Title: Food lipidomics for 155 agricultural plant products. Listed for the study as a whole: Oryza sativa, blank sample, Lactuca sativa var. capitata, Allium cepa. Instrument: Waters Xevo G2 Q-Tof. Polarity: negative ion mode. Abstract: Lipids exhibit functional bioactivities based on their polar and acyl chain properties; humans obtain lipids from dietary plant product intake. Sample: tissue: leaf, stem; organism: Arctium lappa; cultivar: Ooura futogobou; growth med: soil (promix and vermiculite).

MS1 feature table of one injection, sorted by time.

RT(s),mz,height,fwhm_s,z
631,245.9463,1.8e2,3,-
631,697.4713,2.6e2,1,-
631,107.0263,1.7e2,2,-
632,136.0528,2.0e2,2,-
632,485.2840,2.3e2,3,-
632,669.4519,4.7e2,2,-
632,144.8823,3.5e2,4,-
632,124.0530,2.5e2,1,-
632,231.9364,2.1e2,1,-
633,672.4763,4.7e2,2,-
633,697.4837,4.4e2,2,-
633,146.9667,3.3e2,2,-
633,106.0383,2.0e2,2,-
633,139.0116,1.5e2,1,-
634,125.0383,2.3e2,1,-
634,696.4646,4.4e2,3,-
634,324.7121,1.8e2,1,-
634,123.0578,1.6e2,4,-
634,109.0382,5.4e2,2,-
635,937.5370,6.5e2,1,-
635,320.7181,3.4e2,6,-
635,761.4371,2.3e2,2,-
636,197.8087,2.8e2,3,-
636,673.4848,2.0e2,3,-
636,261.8943,1.7e2,1,-
636,694.4622,3.3e2,3,-
636,124.0519,2.6e2,1,-
636,322.7191,2.5e2,3,-
636,195.8083,1.8e2,2,-
637,939.5349,3.8e2,1,-
637,952.5166,2.8e2,4,-
637,670.4550,2.2e2,2,-
637,219.8488,1.6e2,2,-
637,938.5207,2.6e2,2,-
637,106.0453,2.0e2,2,-
637,187.9435,2.5e2,3,-
638,100.9336,3.8e2,2,-
638,729.4226,1.6e2,2,-
638,953.5337,2.1e2,2,-
638,324.7218,2.9e2,3,-
639,697.4796,3.5e2,5,-
639,320.7183,2.8e2,4,-
639,148.0537,1.8e2,2,-
639,672.4662,4.5e2,3,-
639,182.8351,1.6e2,3,-
639,146.9666,1.6e2,2,-
639,142.8839,4.4e2,2,-
639,694.4510,5.3e2,1,-
639,757.4529,1.8e2,1,-
640,144.8795,3.2e2,5,-
640,100.9372,1.8e2,2,-
640,123.0562,2.7e2,3,-
640,692.4465,1.7e2,5,-
640,729.4356,1.5e2,1,-
641,231.9306,2.8e2,2,-
641,938.5185,2.7e2,2,-
641,734.4606,1.8e2,2,-
641,146.9678,2.8e2,2,-
641,758.4643,1.6e2,3,-
641,672.4762,5.1e2,4,-
641,696.4724,5.0e2,1,-
641,106.0419,3.6e2,2,-
642,106.0378,2.8e2,2,-
642,139.0093,2.2e2,1,-
642,672.4567,4.9e2,1,-
642,144.8791,2.2e2,1,-
643,142.8807,3.7e2,2,-
643,187.9443,2.3e2,2,-
643,136.0520,1.9e2,2,-
643,134.0380,2.2e2,1,-
643,951.4982,1.8e2,2,-
643,100.9336,5.1e2,2,-
643,197.8078,3.2e2,3,-
644,669.4608,3.5e2,2,-
644,148.0534,2.2e2,3,-
644,157.9337,2.0e2,1,-
644,937.5400,5.7e2,1,-
644,320.7178,3.4e2,1,-
644,697.4940,2.6e2,1,-
644,485.2831,1.6e2,2,-
644,106.0383,3.8e2,1,-
644,123.0553,1.9e2,2,-
645,158.9749,4.0e2,2,-
645,139.0069,2.6e2,4,-
645,937.5309,5.3e2,1,-
645,137.0273,1.9e2,2,-
646,142.8786,1.5e2,1,-
646,322.7140,3.7e2,2,-
646,100.9325,3.6e2,1,-
646,146.9631,1.5e2,2,-
646,670.4522,2.2e2,2,-
646,199.8101,1.9e2,2,-
647,697.4768,3.8e2,6,-
647,112.9984,5.9e2,2,-
647,693.4532,5.9e2,3,-
647,672.4724,5.8e2,4,1
647,144.8811,3.7e2,1,-
647,485.2814,1.9e2,3,-
647,952.5057,1.6e2,2,-
647,756.4362,2.8e2,3,-
647,158.9735,2.2e2,2,-
647,691.4286,1.9e2,4,-
648,195.8113,2.3e2,4,-
648,938.5468,2.3e2,3,-
649,187.9404,3.5e2,2,-
649,182.8403,1.7e2,2,-
649,694.4685,2.9e2,2,-
649,106.0436,2.2e2,5,-
649,142.8842,3.7e2,1,-
649,937.5348,2.9e2,3,-
649,123.0565,2.2e2,3,-
649,158.9806,2.3e2,1,-
649,150.0667,1.6e2,2,-
650,672.4667,4.2e2,5,-
650,938.5207,2.4e2,2,-
650,137.0362,1.7e2,2,-
650,672.4795,5.4e2,3,-
651,939.5443,1.9e2,2,-
651,195.8130,1.8e2,3,-
651,139.0064,1.9e2,2,-
651,938.5367,1.8e2,5,-
652,755.4527,1.8e2,2,-
652,697.4917,2.7e2,1,-
653,142.8816,2.2e2,2,-
653,187.9434,2.0e2,3,-
653,673.4761,1.7e2,2,-
653,697.4798,5.7e2,1,-
653,756.4624,1.7e2,4,-
653,670.4572,2.6e2,3,-
653,758.4612,1.6e2,2,-
654,691.4332,4.0e2,3,-
654,937.5231,3.1e2,3,-
654,791.4103,2.2e2,1,-
654,699.4942,1.6e2,4,-
654,195.8107,1.5e2,3,-
654,144.8833,4.2e2,5,-
654,673.4854,4.0e2,2,-
654,756.4376,2.6e2,3,-
654,158.9744,2.5e2,3,-
654,197.8071,1.9e2,2,-
654,320.7098,4.1e2,3,-
654,124.0565,1.8e2,3,-
655,951.5138,2.0e2,2,-
655,939.5384,2.0e2,3,-
656,100.9336,4.1e2,6,-
656,197.8130,2.1e2,1,-
656,107.0260,2.1e2,2,-
657,134.0329,1.7e2,2,-
657,951.5282,1.6e2,2,-
657,791.4166,1.6e2,3,-
657,694.4629,3.4e2,4,-
657,780.4446,1.5e2,2,-
657,756.4348,3.0e2,1,-
657,134.0387,1.7e2,2,-
657,112.9993,1.5e2,2,-
658,231.9321,2.0e2,1,-
659,697.4794,3.5e2,6,-
659,757.4542,2.1e2,2,-
659,139.0059,1.8e2,1,-
659,146.9656,1.7e2,1,-
659,195.8072,1.5e2,2,-
659,696.4721,3.8e2,1,-
659,756.4357,2.4e2,1,-
659,320.7140,2.2e2,3,-
659,673.4794,2.3e2,1,-
660,142.8815,3.2e2,2,-
660,485.2816,2.6e2,5,-
660,197.8078,2.4e2,3,-
660,106.0386,3.7e2,1,-
660,288.7583,1.5e2,1,-
661,136.0514,1.9e2,4,-
661,320.7196,1.8e2,2,-
661,123.0573,1.5e2,2,-
661,939.5353,1.6e2,3,-
661,219.8409,2.2e2,2,-
662,756.4294,1.7e2,2,-
662,195.8151,1.9e2,2,-
662,938.5487,2.9e2,1,1
662,146.9674,2.7e2,1,-
663,320.7178,4.4e2,3,-
663,182.8374,2.0e2,2,-
664,669.4451,4.8e2,3,-
664,124.0538,2.4e2,3,-
664,231.9382,2.6e2,2,-
664,137.0107,1.8e2,2,-
664,197.8074,2.1e2,2,-
664,146.9636,2.0e2,2,-
664,696.4730,5.2e2,2,-
664,195.8094,1.6e2,1,-
665,106.0404,2.9e2,1,-
665,148.0495,2.1e2,1,-
666,951.4929,2.3e2,1,-
666,142.8794,2.1e2,2,-
667,158.9782,3.7e2,1,-
667,938.5457,2.1e2,1,-
667,778.4307,1.8e2,3,-
667,669.4518,6.3e2,2,-
668,670.4402,3.0e2,1,-
668,146.9669,1.8e2,2,-
668,673.4800,1.5e2,2,-
